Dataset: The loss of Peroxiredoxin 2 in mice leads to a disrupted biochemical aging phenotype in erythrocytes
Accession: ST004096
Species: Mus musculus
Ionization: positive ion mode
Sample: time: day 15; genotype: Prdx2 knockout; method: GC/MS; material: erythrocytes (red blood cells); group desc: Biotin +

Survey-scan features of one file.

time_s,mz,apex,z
767,148.2,9.1e4,-
767,97.2,5.8e4,-
768,133.0,9.3e4,-
769,280.9,1.1e5,-
769,267.3,6.1e4,-
770,146.2,6.2e4,-
770,96.1,8.5e4,-
770,210.2,7.4e4,-
771,245.2,7.9e4,-
771,74.6,1.7e5,-
771,205.9,9.9e4,-
771,72.6,1.9e5,-
771,191.1,1.2e5,-
772,93.1,6.7e4,-
772,55.2,1.0e5,-
772,77.1,9.1e4,-
772,205.2,6.2e4,-
772,190.5,5.7e4,-
773,221.1,1.2e5,-
773,355.1,1.1e5,1
773,282.2,7.1e4,-
773,327.0,6.5e4,-
773,267.1,8.4e4,-
773,280.5,6.4e4,-
773,148.2,6.2e4,-
774,299.3,9.8e4,-
775,76.2,6.7e4,-
775,129.1,5.7e4,-
776,146.2,8.8e4,-
776,193.0,9.6e4,-
776,96.1,8.0e4,-
776,282.0,6.8e4,-
776,269.0,5.7e4,-
776,341.2,7.0e4,-
777,95.0,6.2e4,-
777,146.7,1.6e5,-
778,204.0,1.1e5,-
778,204.5,8.3e4,-
779,206.1,1.1e5,-
780,206.4,2.4e5,-
780,69.0,5.9e4,-
781,299.1,8.4e4,-
781,206.2,8.4e4,-
782,149.2,8.7e4,-
783,190.9,9.2e4,-
783,191.1,1.0e5,-
783,74.1,8.3e4,-
783,283.1,8.1e4,1
783,72.1,8.0e4,-
783,104.7,1.4e5,-
783,77.8,6.2e4,-
784,105.2,2.4e5,-
784,134.2,1.9e5,-
784,85.1,1.8e5,-
784,117.1,1.5e5,-
784,78.1,1.4e5,-
784,148.2,1.3e5,-
784,132.1,1.1e5,-
784,83.1,1.1e5,-
784,89.4,1.0e5,-
784,131.1,8.7e4,-
784,70.1,8.6e4,-
784,120.1,8.4e4,-
784,106.0,7.4e4,-
784,97.3,7.1e4,-
784,90.1,2.3e5,-
784,56.1,1.5e5,-
784,69.2,1.4e5,-
784,119.2,1.3e5,-
784,79.1,1.3e5,1
784,65.0,1.1e5,-
784,97.0,7.6e4,-
784,95.1,6.2e4,-
784,54.0,5.8e4,-
784,132.8,1.5e5,-
784,135.1,5.7e4,-
785,221.2,6.7e4,-
785,372.2,1.2e5,1
785,374.4,5.8e4,-
786,70.2,1.1e5,-
786,282.1,9.6e4,-
786,69.2,8.8e4,-
786,57.2,1.3e5,-
786,167.1,7.3e4,-
786,71.9,6.5e4,-
787,72.4,7.9e4,-
787,281.2,2.0e5,-
788,206.2,9.7e4,-
788,146.3,6.9e4,-
788,191.3,6.9e4,-
788,204.6,5.8e4,-
788,77.1,8.9e4,-
789,282.2,8.7e4,-
789,283.2,7.7e4,-
789,135.2,6.7e4,1
790,91.1,9.6e4,-
790,129.1,8.3e4,-
790,79.1,8.0e4,-
790,117.1,6.3e4,-
790,144.9,5.8e4,-
790,67.1,7.6e4,-
790,132.8,6.0e4,-
791,93.2,1.1e5,-
791,280.7,9.3e4,-
791,95.0,6.4e4,-
791,116.9,5.7e4,-
791,96.1,9.4e4,-
791,95.4,5.8e4,-
791,80.1,5.7e4,-
792,55.1,9.3e4,-
792,78.1,5.7e4,-
792,299.1,7.5e4,-
793,371.4,6.2e4,-
794,311.3,2.2e5,-
794,72.3,1.3e5,-
794,191.1,1.1e5,-
794,92.9,6.0e4,-
794,280.7,1.2e5,-
795,355.2,9.3e4,-
795,249.2,6.3e4,-
795,221.2,1.6e5,-
795,193.1,1.0e5,-
795,429.3,8.8e4,1
795,312.3,7.8e4,-
795,116.2,6.7e4,-
795,356.1,6.3e4,-
795,295.1,6.7e4,1
795,79.0,6.4e4,-
795,222.2,6.0e4,-
795,76.1,5.9e4,-
796,77.1,7.9e4,-
796,117.1,6.4e4,-
796,69.1,7.1e4,-
796,129.1,7.4e4,-
797,191.1,1.3e5,-
797,148.1,9.5e4,-
797,341.1,1.1e5,-
797,267.0,7.3e4,-
798,206.2,8.1e4,-
800,205.3,6.5e4,-
800,149.1,6.3e4,-
800,55.1,9.1e4,-
800,192.2,6.9e4,-
801,133.1,1.0e5,-
801,280.4,7.1e4,-
801,267.2,7.1e4,-
801,255.2,6.5e4,-
802,273.2,1.5e5,-
802,55.2,9.9e4,-
802,282.9,8.9e4,-
802,274.2,6.9e4,-
802,77.1,1.3e5,-
802,548.3,9.2e4,-
802,186.1,8.5e4,-
802,359.3,7.3e4,-
802,129.0,7.3e4,-
802,131.0,7.2e4,-
802,187.1,6.9e4,-
802,132.1,6.4e4,-
802,192.7,5.9e4,-
802,74.1,1.9e5,-
802,156.0,1.5e5,-
802,346.3,1.1e5,-
802,72.0,8.2e4,-
802,100.1,7.7e4,-
803,132.7,7.5e4,-
803,190.2,6.6e4,-
804,95.1,6.8e4,-
805,93.1,9.4e4,-
806,72.4,1.7e5,-
806,57.1,5.9e4,-
806,131.1,6.9e4,-
807,206.4,1.5e5,-
807,96.9,6.7e4,-
807,95.1,7.7e4,-
808,146.7,1.1e5,-
808,282.1,8.1e4,-
808,283.3,6.9e4,1
808,342.2,6.9e4,-
808,69.0,6.0e4,-
808,299.2,1.0e5,-
809,355.2,6.6e4,-
809,192.7,5.8e4,-
809,76.1,6.5e4,-
810,55.1,8.8e4,-
810,192.2,6.6e4,-
811,133.2,1.3e5,-
811,281.9,7.5e4,-
812,59.0,7.0e4,-
812,74.5,8.8e4,-
812,93.0,7.0e4,-
813,146.4,1.2e5,-
813,299.2,7.9e4,-
813,72.1,7.3e4,-
813,66.1,6.9e4,-
813,206.6,2.6e5,-
813,77.1,7.7e4,-
814,148.1,7.3e4,-
815,265.3,6.7e4,-
815,205.3,5.9e4,-
